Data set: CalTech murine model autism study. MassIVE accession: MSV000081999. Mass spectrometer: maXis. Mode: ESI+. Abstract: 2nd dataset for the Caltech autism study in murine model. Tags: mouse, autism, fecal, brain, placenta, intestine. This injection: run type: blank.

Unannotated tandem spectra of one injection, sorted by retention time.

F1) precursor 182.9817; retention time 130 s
strong (>30%): 97.9679 140.9612 141.9589 159.9656
medium (5-30%): 83.0071 101.0062 113.9607 118.9419 119.0157 131.9707 132.9593 136.0759 136.9257 141.9351 142.0301 146.9672 154.9338 158.9780 161.0432 163.9659 164.9788 167.0712

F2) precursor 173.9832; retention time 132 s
strong (>30%): 132.9587 150.9674 155.9721 173.9817
medium (5-30%): 84.9590 98.9737 102.9469 112.9898 113.0067 113.9845 116.9711 128.1111 128.9851 129.9906 131.9338 131.9759 132.0058 132.9341 133.9605 142.9520 143.9536 146.9986 148.9684 153.9584 155.0848 156.9568 157.0003 157.1057

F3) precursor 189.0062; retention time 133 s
strong (>30%): 98.9737 189.0076
medium (5-30%): 100.9915 114.0534 116.9650 116.9851 118.9960 124.9641 125.9835 130.9606 130.9973 134.9914 141.9559 143.0054 146.0505 146.9630 146.9916 147.9639 153.0071 162.9611 170.0113 172.9823

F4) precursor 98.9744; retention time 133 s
strong (>30%): 98.9734

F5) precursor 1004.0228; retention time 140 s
strong (>30%): 943.9891
medium (5-30%): 86.9097 135.0005 660.2037 687.8567 694.6053 751.7761 765.4664 766.5807 798.7034 802.1025 827.4496 840.0306 858.9660 922.0007 922.0361 943.7648 943.8564 944.9899
weak (<5%): 539.0252 733.9153 766.8293 956.6832

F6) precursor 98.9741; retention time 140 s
strong (>30%): 98.9738
weak (<5%): 97.9660

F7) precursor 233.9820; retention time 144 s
strong (>30%): 132.9568 188.9821 192.9774 207.0179
medium (5-30%): 94.0734 98.9741 100.9876 113.9816 128.9869 130.9624 134.9719 142.9514 143.0047 150.9650 156.9566 160.9471 173.9794 174.9491 174.9792 179.0187 183.0126 191.9721 194.9563 205.0370 205.1018 208.9722 209.9751 211.0311

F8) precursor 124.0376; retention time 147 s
strong (>30%): 124.0380
medium (5-30%): 80.0486 83.0588
weak (<5%): 96.0424

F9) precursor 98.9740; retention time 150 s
strong (>30%): 98.9733
weak (<5%): 97.9851 99.2248

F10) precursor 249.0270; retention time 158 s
strong (>30%): 189.0027 190.0084 207.0168
medium (5-30%): 98.9706 100.9892 116.9815 128.9848 132.9549 146.9953 159.0084 165.9852 170.9925 177.0135 205.0159 208.0267 209.0287 225.0319 228.9385

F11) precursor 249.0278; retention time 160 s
strong (>30%): 189.0043 207.0170
medium (5-30%): 98.9706 141.9971 146.9182 161.0114 165.0058 174.8978 177.0178 178.9749 204.1184 209.0049 227.0066 231.8629 231.9868
weak (<5%): 146.9912

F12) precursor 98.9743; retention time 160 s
strong (>30%): 98.9744
weak (<5%): 98.8665

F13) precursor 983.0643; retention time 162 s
strong (>30%): 922.0139
medium (5-30%): 565.5381 677.9846 789.9869 921.9086 923.0158 944.0264
weak (<5%): 135.0035 175.0339 229.9174 256.9647 288.0011 299.9350 319.9315 321.9252 386.9418 518.7363 543.9749 544.9843 610.6727 672.8324 684.5866 773.7953 774.3518 804.3027 813.3293 841.9633 923.9524

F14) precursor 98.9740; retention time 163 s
strong (>30%): 98.9734
medium (5-30%): 99.0362

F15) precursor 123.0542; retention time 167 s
strong (>30%): 123.0535
weak (<5%): 105.0664

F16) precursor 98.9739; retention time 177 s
strong (>30%): 98.9749
medium (5-30%): 87.0048 96.0089

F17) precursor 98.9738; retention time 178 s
strong (>30%): 98.9733
medium (5-30%): 87.0017

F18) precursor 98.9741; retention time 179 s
strong (>30%): 98.9747
medium (5-30%): 86.5083 87.0026

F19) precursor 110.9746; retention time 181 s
strong (>30%): 87.0036 99.0115 108.0179
medium (5-30%): 77.9971 98.9000 101.0165 110.9709

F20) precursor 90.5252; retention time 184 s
strong (>30%): 77.9975 87.0035
medium (5-30%): 79.0025 88.0208

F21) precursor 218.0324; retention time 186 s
strong (>30%): 98.9736 140.0000 158.9962 177.0094 195.0175 198.9866
medium (5-30%): 84.0785 109.0893 116.9831 129.0462 132.9627 137.1297 155.0539 156.9741 157.9739 159.9711 164.1160 173.9833 174.9869 178.9692 179.0044 191.9436 192.9833 193.9760 194.9267 202.1062 209.0264

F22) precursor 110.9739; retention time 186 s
strong (>30%): 77.9996 82.0653 82.9956 99.0158
medium (5-30%): 87.0008 96.0098 96.9947 98.9733 110.9758

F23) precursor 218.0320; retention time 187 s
strong (>30%): 98.9752 158.9974 177.0065
medium (5-30%): 84.9586 87.0215 130.9866 131.0019 134.9923 140.0009 146.9897 150.9603 155.9664 156.9772 157.9812 163.0256 172.0147 173.9802 174.9902 175.9785 176.0261 176.9608 181.0284 195.0147 199.9387 200.0222 200.9049 210.9923

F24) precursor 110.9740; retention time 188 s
strong (>30%): 87.0043 96.0080
medium (5-30%): 77.9970 78.9948 82.9382 82.9969 88.0044 97.0082 98.9728 99.0121 106.0283

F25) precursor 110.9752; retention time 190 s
strong (>30%): 77.9976 87.0022
medium (5-30%): 82.9955 96.0067 96.9977 99.0140 99.9418 102.0091 109.0092 110.9753

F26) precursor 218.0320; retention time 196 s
strong (>30%): 98.9736 159.0057 159.9969 177.0070 195.0194
medium (5-30%): 96.0888 111.9859 116.9861 132.9585 139.9964 152.9724 174.9913 175.1375 175.9538 176.0127 181.0212 182.0504 183.0946 184.0529 198.0658 198.9616 200.0917 204.9808 205.0080 214.9986

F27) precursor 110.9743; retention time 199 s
strong (>30%): 77.9968 82.9966 87.0023 88.9493 96.0066 98.9799 99.0114 100.0109
medium (5-30%): 97.0093 101.0169 108.8811 110.9725

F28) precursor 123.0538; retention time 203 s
strong (>30%): 123.0547
medium (5-30%): 80.0480 113.9614
weak (<5%): 90.9473

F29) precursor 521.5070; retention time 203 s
strong (>30%): 498.4921
medium (5-30%): 151.0468 181.0098 251.9416 277.9347 278.2551 297.0492 342.9145 350.9700 369.0048 378.9534 381.9477 391.9420 410.9373 417.0533 421.9121 431.7099 436.9648 450.7812 460.9979 502.4896 507.4779 507.9907 508.0342 508.5055 508.9998 509.9980 518.9975

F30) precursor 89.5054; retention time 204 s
strong (>30%): 77.9993 87.0030
medium (5-30%): 86.0076

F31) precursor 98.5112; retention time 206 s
strong (>30%): 77.9973 87.0033

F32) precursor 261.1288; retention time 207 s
strong (>30%): 98.9721 158.9940 195.0150 261.1322
medium (5-30%): 116.9816 128.9798 140.0007 157.0247 158.0092 176.8909 176.9722 177.0064 177.9929 193.9947 200.0187 219.0019 222.9454 223.0244 237.0229 244.0552 245.1440
weak (<5%): 157.0001 209.9644

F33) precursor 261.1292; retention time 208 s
strong (>30%): 98.9731 261.1279
medium (5-30%): 87.0430 113.9610 126.9835 132.9669 134.9999 145.9843 148.9703 158.9936 165.0852 172.0281 177.0085 187.9152 194.9859 195.0139 196.0189 201.0125 213.9538 217.0017 218.0338 219.0245 221.0249 234.9421 237.0299 239.0257 240.9927 244.1505

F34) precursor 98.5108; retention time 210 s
strong (>30%): 83.4971 87.0025
medium (5-30%): 77.9990

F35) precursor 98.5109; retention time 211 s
strong (>30%): 87.0035 90.9439 96.0087

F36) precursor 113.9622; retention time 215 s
strong (>30%): 113.9612
medium (5-30%): 90.9467

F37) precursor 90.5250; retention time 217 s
strong (>30%): 77.9992 87.0028
medium (5-30%): 78.9967 88.0215

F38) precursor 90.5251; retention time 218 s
strong (>30%): 77.9972 87.0025
medium (5-30%): 79.0177 82.9975 86.9039 88.0003
weak (<5%): 87.0893

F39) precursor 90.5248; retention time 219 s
strong (>30%): 87.0031
medium (5-30%): 77.9985
weak (<5%): 88.0201

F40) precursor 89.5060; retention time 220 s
strong (>30%): 87.0028
medium (5-30%): 77.9995 82.9948 86.5072

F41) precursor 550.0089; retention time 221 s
strong (>30%): 526.5063 526.9885
medium (5-30%): 115.9600 131.0017 167.9406 216.1434 250.9183 382.9711 395.9358 425.4866 435.6990 440.4654 472.9702 507.5114 517.9852 519.4980 526.4670 527.5012 527.9894 530.9993 531.0973 531.5015 535.2039 537.1888 537.4949 538.4929 546.5521 547.5165

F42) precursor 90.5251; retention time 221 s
strong (>30%): 87.0035
medium (5-30%): 77.9973 79.0003 82.9982 88.0020 88.0216

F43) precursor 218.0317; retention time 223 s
strong (>30%): 97.0625 98.9753 105.0372 116.9826 125.0370 134.9625 139.9963 158.0108 158.9977 172.9911 175.9538 176.0233 177.0025 178.9640 185.9785 190.0502 195.9707 198.9316 199.0799 206.0869 212.9961
medium (5-30%): 128.9838 156.9942 199.9873

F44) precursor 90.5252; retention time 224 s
strong (>30%): 87.0038
medium (5-30%): 77.0106 77.9970 87.1047 88.0219

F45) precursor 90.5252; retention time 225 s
strong (>30%): 87.0028
medium (5-30%): 78.0000 82.9963 88.0046 88.0249

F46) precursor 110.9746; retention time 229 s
strong (>30%): 77.9986 87.0022
medium (5-30%): 78.9974 89.8744 89.9097 94.0102 98.9733 99.0142 99.9158 100.9405 105.0131 110.9776

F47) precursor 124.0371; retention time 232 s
strong (>30%): 124.0374
medium (5-30%): 113.9636
weak (<5%): 76.9923 80.0507 84.9451 99.9506 106.0311

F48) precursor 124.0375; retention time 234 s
strong (>30%): 124.0383
medium (5-30%): 80.0477
weak (<5%): 78.0299 90.9431 99.9445 100.0222 113.0033 113.9639 115.9393 117.9736 119.0194

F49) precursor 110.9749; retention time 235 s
strong (>30%): 77.9976 87.0033 99.0126 110.9732
medium (5-30%): 90.0016 96.0086 98.9610 99.0370 109.0327

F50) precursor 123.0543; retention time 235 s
strong (>30%): 113.9610 123.0544
medium (5-30%): 80.0509 109.0275
weak (<5%): 98.9415 100.9403 113.0280

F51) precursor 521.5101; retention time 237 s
strong (>30%): 498.4926 507.5037
medium (5-30%): 115.0354 186.0763 277.0313 333.9401 349.8387 352.9508 362.1308 370.9586 374.0105 377.8827 385.1007 411.9176 424.9977 431.9550 433.8791 454.9278 460.3873 464.1167 465.5342 473.0210 489.4843 498.7391 508.0229 510.0072 516.5004 519.5650
